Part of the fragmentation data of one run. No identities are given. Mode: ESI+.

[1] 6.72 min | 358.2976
106.0873(56)
111.0440(76)
184.0766(69)
184.9436(57)
185.0789(50)
187.8867(64)
243.8712(72)
251.0816(69)
256.8842(53)
289.0576(51)
293.0574(57)
296.3413(54)
303.1891(68)
312.3288(76)
313.2151(53)
320.8985(76)
340.3568(100)
349.8615(69)

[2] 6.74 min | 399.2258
132.1290(75)
166.9373(83)
171.0657(73)
185.1225(70)
191.0429(86)
216.9786(100)
226.1780(78)
243.9151(94)
266.1197(81)
269.1418(68)
274.0411(68)
286.9186(87)
343.1880(83)
353.2625(83)
358.9099(86)
369.1689(73)
381.3528(83)
397.3176(75)

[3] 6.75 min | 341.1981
107.0923(89)
133.0976(62)
145.0165(72)
153.0552(79)
161.1332(69)
174.1852(85)
181.0515(69)
191.8876(100)
202.0397(56)
220.9421(77)
224.1191(51)
224.9057(57)
227.1299(72)
228.9738(49)
239.1650(82)
240.2302(77)
247.1338(56)
331.2221(85)

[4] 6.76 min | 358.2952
122.1135(67)
141.0238(69)
158.9422(79)
197.0789(93)
218.9927(69)
223.9019(56)
224.0152(80)
230.9882(51)
243.1393(64)
259.0116(52)
296.1844(74)
310.0282(70)
312.1501(72)
313.1698(57)
334.9347(67)
338.3350(61)
340.3619(100)
356.3577(93)

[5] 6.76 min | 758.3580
50.0347(22)
146.0024(23)
168.0774(20)
184.0748(100)
187.1572(22)
215.1372(22)
217.1163(19)
301.1399(19)
341.1501(20)
370.9591(21)
414.9372(20)
419.2054(27)
504.2494(23)
612.2224(28)
617.4854(30)
715.4758(60)
720.1326(21)
756.5342(22)

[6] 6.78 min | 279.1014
95.0837(14)
114.8950(14)
121.0260(15)
130.0299(18)
134.9439(17)
137.0984(15)
148.9898(16)
149.0235(100)
150.0234(20)
150.0986(16)
153.9529(14)
171.1202(14)
174.9523(17)
193.9370(14)
202.0566(13)
216.9493(11)
227.1059(13)
235.9407(12)

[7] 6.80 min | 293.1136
59.0225(10)
80.8733(30)
110.9773(17)
124.0085(39)
158.9322(24)
180.0695(100)
194.9354(29)
223.0607(19)
226.0794(13)

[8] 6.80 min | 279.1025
95.0333(11)
105.0037(11)
110.9731(10)
122.0938(11)
129.0681(12)
138.0992(13)
149.0249(100)
149.9332(12)
150.0267(21)
163.1184(16)
178.9759(11)
180.9446(11)
183.0882(13)
198.9370(11)
199.9369(10)
216.9407(10)
218.9457(10)
222.9449(11)

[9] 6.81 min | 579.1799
254.1955(18)
266.1231(18)
301.1381(100)
302.1458(17)
302.2060(18)
304.1567(17)
310.9285(17)
311.2539(26)
351.0125(21)
378.7673(17)
395.2834(16)
419.2097(16)
490.3391(20)
519.3017(20)
525.2641(17)
539.2379(19)
544.2922(17)
577.3393(23)

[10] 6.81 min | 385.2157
90.8885(48)
91.0554(61)
136.9351(59)
144.9712(52)
171.1152(62)
177.1212(58)
181.0837(61)
183.9286(59)
185.0739(52)
198.0181(53)
226.2529(49)
226.9264(79)
233.0997(56)
267.9363(49)
300.8848(69)
314.0434(54)
323.1617(64)
341.1757(100)

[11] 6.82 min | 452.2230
66.0392(43)
103.1394(40)
139.0848(40)
155.0430(40)
174.1564(39)
179.0622(41)
184.0797(50)
197.0846(37)
202.1416(42)
280.2999(100)
291.1582(50)
293.0887(37)
303.1864(38)
337.8893(41)
340.2511(41)
365.3088(45)
377.1861(38)
412.1795(40)

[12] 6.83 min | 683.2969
184.0788(100)
316.2816(57)
330.1412(78)
386.2149(56)
395.7894(68)
407.2650(92)
410.8445(61)
417.1969(60)
427.1704(58)
536.3329(58)
548.2709(57)
595.3997(57)
613.2666(79)
639.2821(96)
643.5629(81)
644.2492(58)
647.3672(57)
674.2488(57)

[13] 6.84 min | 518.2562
179.1064(23)
181.0383(25)
214.9187(25)
228.2314(22)
250.9405(23)
321.9975(23)
340.9889(24)
362.9677(20)
372.1592(20)
399.7395(23)
426.8581(20)
427.0554(23)
435.7744(19)
440.2566(30)
457.3894(20)
459.2800(100)
463.3286(22)
480.9396(24)

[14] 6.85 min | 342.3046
107.0492(33)
110.9752(31)
111.0862(37)
137.0962(41)
139.1153(39)
153.0587(25)
163.9704(23)
174.1814(65)
180.9580(23)
186.9262(27)
192.8863(39)
213.2399(28)
230.2446(100)
240.2305(23)
260.9163(46)
265.8539(35)
280.8912(37)
283.2591(28)

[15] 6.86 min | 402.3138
105.0689(21)
145.9881(21)
177.1186(22)
184.0738(22)
234.8792(22)
235.1261(21)
283.2624(29)
286.9593(25)
289.1158(24)
293.1671(24)
319.1988(23)
340.3597(100)
341.3521(31)
343.3835(25)
384.3870(35)
399.3077(55)
400.3112(23)
400.4011(22)

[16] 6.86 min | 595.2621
96.9289(53)
184.0635(53)
201.1618(56)
231.0791(46)
237.1031(52)
301.1367(46)
301.1815(100)
302.1559(55)
302.2152(47)
321.1665(45)
326.9117(44)
361.2005(47)
370.8024(51)
393.2023(63)
411.2637(48)
426.2010(57)
520.3128(46)
573.8600(52)

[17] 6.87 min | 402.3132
132.0995(13)
168.9915(9)
171.9435(8)
183.1233(7)
200.2013(8)
238.7965(7)
267.1721(8)
272.9037(8)
283.0886(7)
293.0992(8)
293.1687(13)
294.1725(7)
303.8478(10)
340.3580(100)
341.3637(28)
342.3578(12)
349.0633(8)
384.3866(10)

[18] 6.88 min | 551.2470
170.9463(42)
184.0728(100)
186.0872(40)
209.0761(57)
256.2650(36)
265.1931(36)
279.1544(47)
280.1686(44)
337.2210(34)
345.2213(41)
382.0721(35)
419.1979(34)
425.2043(34)
437.9400(35)
461.2864(49)
510.8222(38)
537.5911(37)
537.8632(35)

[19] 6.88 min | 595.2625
123.0450(93)
207.1255(61)
218.9547(65)
226.8277(59)
263.1246(100)
281.1347(55)
288.1599(76)
308.1408(56)
314.2833(71)
335.0954(53)
339.1701(61)
422.3715(55)
490.2471(56)
530.3126(63)
537.1716(59)
563.3715(65)
593.1990(65)
593.3589(73)

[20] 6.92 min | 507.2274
77.9463(68)
125.0029(62)
184.0717(69)
214.1154(63)
234.9226(69)
236.1219(75)
255.1451(73)
260.1436(70)
295.2280(65)
359.9706(77)
390.8844(63)
445.3169(62)
446.2783(65)
451.9252(65)
487.9569(69)
504.3094(76)
505.3015(100)
505.3951(62)

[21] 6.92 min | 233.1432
129.0775(28)
133.0958(20)
134.0987(23)
147.1189(25)
152.9534(28)
161.1020(30)
161.1115(34)
172.1030(24)
173.1036(21)
185.1340(22)
187.1117(44)
189.1710(20)
197.1327(20)
201.1317(20)
212.9125(32)
217.1627(100)
218.1616(23)
219.1819(28)

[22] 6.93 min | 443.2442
133.0867(47)
156.0355(79)
162.9539(49)
241.9324(48)
258.0598(54)
275.1163(55)
284.3331(55)
297.2131(47)
304.8358(62)
341.2432(51)
357.0450(45)
382.2246(45)
384.3724(100)
385.3951(49)
392.3444(52)
395.2843(47)
441.2514(47)
441.3141(48)

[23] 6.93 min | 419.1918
125.0007(75)
161.0960(81)
163.0199(65)
163.9428(65)
174.9846(65)
184.0938(100)
185.0761(97)
253.0752(68)
254.2882(65)
282.2701(67)
284.2924(76)
289.0220(67)
301.1997(81)
313.2046(76)
326.1365(65)
342.1806(65)
360.2498(75)
360.8653(70)

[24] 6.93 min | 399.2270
94.8728(30)
102.0581(25)
112.9935(29)
129.0865(26)
160.1182(27)
172.8525(33)
180.9131(28)
192.9642(26)
208.0284(28)
222.0113(28)
226.9660(27)
239.0091(24)
245.9513(24)
296.8704(27)
331.2089(26)
340.3575(100)
350.0233(25)
387.8512(26)

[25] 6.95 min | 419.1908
107.0947(55)
121.1007(56)
136.1203(58)
142.0651(58)
147.1198(58)
155.0136(57)
162.9537(54)
184.0709(100)
241.1502(57)
250.0753(73)
253.1476(64)
267.1561(74)
281.0483(63)
288.9844(55)
294.2751(55)
387.0757(55)
396.2886(61)
408.2614(54)

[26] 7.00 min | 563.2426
99.0452(10)
181.0524(11)
249.8461(9)
281.1219(10)
284.2914(16)
290.2334(8)
292.2118(9)
293.1710(100)
294.1716(48)
295.1118(10)
295.1987(11)
297.2424(9)
297.2884(10)
350.0455(9)
395.2907(11)
414.8374(10)
519.0901(9)
561.3936(18)

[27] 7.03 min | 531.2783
82.0869(71)
104.1100(67)
136.9220(72)
148.0621(67)
261.1129(56)
263.1283(100)
264.1292(56)
293.1722(86)
300.6752(60)
342.8171(59)
379.2560(62)
386.2673(65)
392.0291(64)
397.2713(66)
404.8656(62)
411.0792(73)
473.3030(82)
474.2975(60)

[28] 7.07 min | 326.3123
66.9393(23)
79.0261(18)
98.9778(23)
104.1092(24)
119.0893(25)
123.1134(21)
143.0266(26)
153.9754(25)
161.1387(23)
169.9261(29)
186.2234(100)
187.2175(19)
201.0859(22)
202.0684(20)
214.2480(19)
292.9087(18)
307.1888(19)
307.8967(29)

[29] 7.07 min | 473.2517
159.1080(76)
171.1024(68)
185.0769(97)
198.1780(100)
222.1206(82)
292.8917(68)
298.9601(79)
302.2147(69)
306.2659(100)
311.2977(84)
322.0299(89)
343.1518(71)
355.3144(69)
362.1602(87)
369.1888(68)
392.1547(76)
398.9015(71)
429.3232(86)

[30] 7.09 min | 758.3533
82.0833(28)
161.9223(31)
164.0125(40)
165.0063(27)
184.0744(90)
284.9055(27)
400.2575(51)
432.7876(29)
448.2884(33)
468.8937(27)
618.4963(30)
646.8832(30)
688.4259(28)
715.4671(100)
715.5958(33)
716.4701(38)
716.5270(28)
717.4801(30)

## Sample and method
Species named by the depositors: Bryozoans and Tunicates
Acquired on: maXis
Preparation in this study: Extracted with ethyl acetate and methanol; UPLC-MS/MS on a Bruker maXis qTOF.
Study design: Benthic interaction samples (mostly bryozoans and tunicates) were collected from ARMS plates in Moorea.
Extract: ethyl acetate and methanol
Setting: ARMS plates, Moorea, Pacific Ocean
Method: UPLC-MS/MS qTOF maXis
Title: Moorea Interactions 2014 UPLC-MS/MS qTOF Maxis
Tags: Test complete submission
